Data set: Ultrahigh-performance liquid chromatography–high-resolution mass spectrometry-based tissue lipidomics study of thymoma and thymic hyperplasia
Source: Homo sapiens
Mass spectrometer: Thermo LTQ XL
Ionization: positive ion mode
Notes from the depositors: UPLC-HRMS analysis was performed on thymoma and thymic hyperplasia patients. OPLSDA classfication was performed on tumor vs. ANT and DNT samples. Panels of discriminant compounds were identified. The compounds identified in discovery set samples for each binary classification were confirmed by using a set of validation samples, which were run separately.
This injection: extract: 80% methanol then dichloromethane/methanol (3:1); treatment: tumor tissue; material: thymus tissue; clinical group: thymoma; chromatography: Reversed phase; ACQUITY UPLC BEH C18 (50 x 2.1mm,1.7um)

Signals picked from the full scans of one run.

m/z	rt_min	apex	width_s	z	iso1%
338.331	5.23	2.1e4	17	-	-
1181.807	5.23	1.8e4	7	-	-
817.554	5.23	1.8e4	6	-	-
806.846	5.23	1.8e4	7	-	-
618.486	5.23	1.7e4	10	-	-
806.257	5.23	1.7e4	11	2	145
809.237	5.23	1.7e4	10	-	-
806.821	5.23	1.6e4	9	-	-
356.352	5.23	1.6e4	36	-	-
848.538	5.23	1.6e4	4	-	-
200.040	5.25	5.0e4	6	-	-
854.565	5.25	3.3e4	6	-	-
201.896	5.25	3.2e4	11	-	-
836.539	5.25	2.8e4	7	2	94
807.675	5.25	2.7e4	11	-	-
800.145	5.25	2.5e4	12	-	-
1192.819	5.25	2.3e4	5	2	108
1194.315	5.25	2.3e4	6	2	112
806.328	5.25	2.2e4	11	3	230
724.546	5.25	2.1e4	12	-	-
806.244	5.25	2.0e4	10	2	108
806.275	5.25	1.9e4	9	2	126
850.534	5.25	1.8e4	9	-	-
201.770	5.25	1.7e4	7	-	-
962.527	5.25	1.7e4	4	-	-
806.307	5.25	1.6e4	11	2	120
756.443	5.25	1.6e4	14	-	-
772.548	5.25	1.6e4	13	-	-
794.511	5.26	9.2e4	7	-	-
806.683	5.26	7.5e4	11	1	38
806.454	5.26	7.5e4	9	1	42
198.165	5.26	5.9e4	7	-	-
757.594	5.26	4.5e4	15	-	-
807.685	5.26	3.3e4	11	-	-
861.546	5.26	3.0e4	7	1	53
875.545	5.26	2.4e4	6	2	100
818.567	5.26	2.0e4	6	-	-
766.573	5.26	2.0e4	11	-	-
807.701	5.26	1.8e4	10	-	-
806.267	5.26	1.7e4	8	2	148
806.281	5.26	1.6e4	5	2	113
806.870	5.26	1.6e4	7	-	-
802.536	5.28	5.7e4	9	1	55
200.038	5.28	4.0e4	9	-	-
160.181	5.28	3.6e4	19	-	-
720.539	5.28	3.3e4	7	-	-
807.665	5.28	3.3e4	11	-	-
806.907	5.28	2.2e4	11	-	-
807.728	5.28	1.8e4	9	-	-
756.523	5.29	9.9e4	15	1	44
806.802	5.29	2.7e4	5	-	-
756.480	5.29	2.6e4	13	-	-
806.350	5.29	2.2e4	10	-	-
384.335	5.29	2.0e4	14	-	-
576.495	5.29	1.8e4	5	-	-
818.506	5.29	1.8e4	7	-	-
738.507	5.31	6.7e4	10	1	34
584.560	5.31	3.5e4	8	1	27
429.372	5.31	3.1e4	26	1	26
780.526	5.31	2.8e4	18	-	-
756.646	5.31	2.5e4	13	-	-
736.585	5.31	2.3e4	10	1	49
756.452	5.31	2.2e4	13	-	-
756.665	5.31	2.0e4	6	-	-
780.580	5.32	2.6e4	10	1	70
730.574	5.32	1.6e4	8	-	-
756.582	5.34	1.3e5	18	-	-
756.531	5.34	1.1e5	11	1	49
756.592	5.34	1.0e5	10	-	-
807.545	5.34	8.0e4	4	-	-
756.598	5.34	4.5e4	8	-	-
756.623	5.34	4.3e4	13	-	-
689.535	5.34	3.2e4	7	-	-
780.515	5.34	2.2e4	7	-	-
756.464	5.34	2.0e4	17	-	-
689.528	5.34	2.0e4	4	-	-
758.585	5.34	1.7e4	15	-	-
384.337	5.34	1.5e4	13	-	-
104.106	5.35	3.2e4	7	-	-
756.503	5.35	3.0e4	9	1	53
757.498	5.35	1.9e4	11	-	-
711.540	5.37	5.5e4	9	1	42
756.638	5.37	2.6e4	15	-	-
460.451	5.38	9.8e4	7	1	28
279.159	5.38	8.8e4	55	-	-
692.522	5.40	8.6e4	5	1	37
721.585	5.40	5.9e4	4	1	51
420.419	5.40	4.2e4	8	1	30
430.408	5.40	4.0e4	11	-	-
384.360	5.40	1.8e4	11	-	-
116.081	5.41	1.6e4	10	-	-
757.528	5.44	1.7e4	16	-	-
782.662	5.46	7.3e4	12	-	-
782.461	5.46	6.9e4	11	1	43
446.435	5.46	4.5e4	10	1	30
783.701	5.46	2.9e4	12	1	57
782.932	5.46	2.4e4	7	-	-
782.214	5.46	1.8e4	12	-	-
782.248	5.46	1.7e4	4	-	-
782.205	5.46	1.7e4	8	-	-
